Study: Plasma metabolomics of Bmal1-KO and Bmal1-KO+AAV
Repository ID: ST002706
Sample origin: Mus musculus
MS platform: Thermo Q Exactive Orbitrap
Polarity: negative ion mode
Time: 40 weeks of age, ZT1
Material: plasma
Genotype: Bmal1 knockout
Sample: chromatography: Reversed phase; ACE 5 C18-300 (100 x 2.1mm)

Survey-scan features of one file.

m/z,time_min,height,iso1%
174.077,3.40,2.3e5,7
207.931,3.42,1.2e5,-
142.051,3.42,1.1e5,8
248.960,3.44,1.3e5,-
157.012,3.46,6.8e5,-
201.038,3.47,4.6e5,5
224.999,3.47,1.4e5,8
174.002,3.47,1.9e5,-
146.983,3.47,1.0e5,-
292.080,3.48,2.3e5,14
125.036,3.48,1.0e5,-
197.031,3.49,2.1e5,5
204.981,3.49,1.7e5,6
236.079,3.49,1.4e5,-
359.098,3.49,3.2e5,-
254.074,3.49,2.3e5,-
340.067,3.50,2.1e5,18
325.996,3.50,1.4e5,15
245.113,3.50,1.7e5,-
96.960,3.50,1.4e5,-
405.102,3.51,3.2e5,-
342.119,3.51,3.1e5,-
310.024,3.51,2.8e5,12
180.318,3.51,1.0e5,-
179.812,3.51,9.3e4,-
249.057,3.51,4.8e5,-
244.119,3.51,1.2e5,-
477.109,3.51,9.4e4,-
179.021,3.51,2.7e5,-
445.092,3.51,1.6e5,-
424.136,3.51,1.4e5,29
294.047,3.51,1.1e5,-
292.140,3.52,4.3e5,-
385.128,3.52,3.1e5,14
202.108,3.52,1.9e5,12
587.180,3.52,1.2e5,24
367.160,3.52,1.3e5,-
580.161,3.52,1.1e5,30
196.061,3.52,4.9e5,-
150.056,3.52,3.2e5,-
89.991,3.52,9.3e4,-
212.056,3.53,3.3e5,12
163.040,3.53,3.0e5,12
226.072,3.53,2.2e5,16
451.110,3.53,2.0e5,-
216.043,3.53,1.8e5,-
242.067,3.53,1.5e5,-
119.050,3.53,1.1e5,-
169.062,3.53,6.9e5,9
162.023,3.53,3.0e5,15
182.071,3.54,5.9e5,9
237.091,3.54,3.9e5,9
586.177,3.54,3.7e5,-
276.054,3.54,1.1e5,-
206.049,3.54,1.0e5,-
187.090,3.54,1.5e5,-
202.048,3.54,1.5e5,-
253.999,3.55,6.3e5,-
104.954,3.55,6.2e5,-
101.024,3.55,5.3e5,-
200.965,3.55,4.7e5,5
80.974,3.55,4.6e5,-
306.012,3.55,4.2e5,-
441.081,3.55,3.1e5,25
255.996,3.55,2.7e5,-
110.970,3.55,2.6e5,-
82.971,3.55,2.1e5,-
177.040,3.55,2.0e5,-
124.007,3.55,1.9e5,-
244.045,3.55,1.4e5,-
421.078,3.55,1.2e5,12
399.096,3.55,7.3e5,20
119.035,3.55,6.7e5,-
117.019,3.55,4.8e5,-
264.028,3.55,4.6e5,9
316.041,3.55,4.4e5,-
113.024,3.55,4.3e5,-
143.035,3.55,4.2e5,-
279.038,3.55,2.7e5,10
71.013,3.55,2.2e5,-
131.035,3.55,1.9e5,-
128.959,3.55,1.3e5,-
146.983,3.55,1.2e5,-
149.045,3.55,1.1e5,-
332.015,3.55,1.0e5,-
172.061,3.56,4.0e5,-
96.969,3.56,1.5e5,-
180.317,3.56,1.1e5,-
160.007,3.56,1.2e5,-
220.939,3.56,1.6e5,-
292.085,3.56,1.1e5,-
265.044,3.58,3.3e5,12
263.023,3.59,7.0e5,-
147.066,3.59,5.8e5,8
145.050,3.60,7.0e5,8
102.019,3.60,1.3e5,-
292.079,3.62,2.2e5,13
174.002,3.63,1.5e5,-
224.999,3.63,1.4e5,7
201.038,3.64,3.6e5,6
90.027,3.65,2.1e5,-
297.119,3.66,1.4e5,13
361.113,3.66,1.4e5,18
307.059,3.67,1.5e5,13
317.087,3.68,6.1e5,16
271.082,3.69,1.2e5,-
144.066,3.71,1.4e5,8
160.061,3.78,3.0e5,7
96.969,3.78,1.6e5,-
129.019,3.80,2.2e5,6
326.110,3.84,1.8e5,16
96.960,3.86,1.4e5,-
204.981,3.88,1.5e5,6
101.024,3.96,7.2e5,4
104.954,3.96,6.5e5,-
343.994,3.96,6.4e5,12
143.035,3.96,5.6e5,-
167.021,3.96,5.4e5,-
113.024,3.96,4.8e5,6
119.035,3.96,3.5e5,-
180.973,3.96,3.4e5,4
269.087,3.96,2.7e5,-
71.013,3.96,2.5e5,-
160.842,3.96,2.4e5,-
162.839,3.96,2.3e5,-
128.960,3.96,2.2e5,-
117.019,3.96,2.2e5,-
170.944,3.96,2.2e5,-
238.931,3.96,1.8e5,-
146.983,3.96,1.6e5,-
293.049,3.96,1.4e5,-
164.927,3.96,1.3e5,-
213.017,3.96,1.2e5,-
124.007,3.96,1.0e5,-
279.995,3.98,4.5e5,9
117.056,3.98,2.3e5,7
219.077,4.00,9.8e4,16
145.050,4.01,8.1e5,7
213.038,4.01,1.3e5,12
238.021,4.02,1.5e5,8
144.066,4.05,2.2e5,-
210.038,4.06,1.1e5,8
142.051,4.06,7.5e5,7
146.938,4.11,2.7e5,-
202.119,4.12,1.1e5,8
317.051,4.22,1.0e5,-
207.931,4.22,1.4e5,4
142.051,4.33,9.6e4,8
185.043,4.33,2.7e5,8
260.023,4.37,3.6e5,10
196.022,4.37,9.7e4,-
128.035,4.38,2.2e5,-
150.983,4.46,1.1e5,-
188.093,4.54,3.0e5,-
274.024,4.54,1.5e5,10
289.140,4.54,1.2e5,14
256.080,4.54,9.2e5,10
280.041,4.54,3.1e5,-
202.025,4.54,2.5e5,-
96.960,4.54,1.2e5,-
74.024,4.55,2.9e5,-
213.057,4.55,2.3e5,16
248.114,4.55,1.2e5,12
90.027,4.56,1.8e5,-
127.001,4.56,1.1e5,-
316.101,4.57,1.1e5,-
238.021,4.59,1.0e5,-
201.038,4.61,4.0e5,8
157.012,4.64,7.7e5,-
178.978,4.65,3.7e5,-
206.972,4.67,9.3e4,-
317.098,4.73,3.6e5,14
274.076,4.73,2.7e5,18
341.060,4.73,1.6e5,14
210.038,4.73,1.5e5,8
263.044,4.74,5.9e5,10
190.928,4.74,2.9e5,-
96.969,4.74,1.5e5,-
111.020,4.75,1.1e5,3
199.022,4.97,2.3e5,7
96.960,4.97,1.4e5,-
221.004,4.97,1.1e5,10
87.045,4.98,9.9e4,4
174.002,4.98,9.5e4,-
153.017,4.99,1.1e5,6
158.978,5.04,3.6e5,-
198.936,5.04,1.6e5,-
185.043,5.22,6.9e5,7
257.100,5.22,1.2e5,12
229.069,5.22,1.5e5,-
197.056,5.24,1.7e5,9
217.029,5.34,7.7e5,-
225.061,5.34,7.4e5,-
104.954,5.34,5.3e5,-
343.994,5.34,3.7e5,13
143.035,5.34,2.9e5,5
128.960,5.34,2.0e5,-
167.021,5.34,2.0e5,-
119.035,5.34,1.8e5,-
269.088,5.34,1.7e5,-
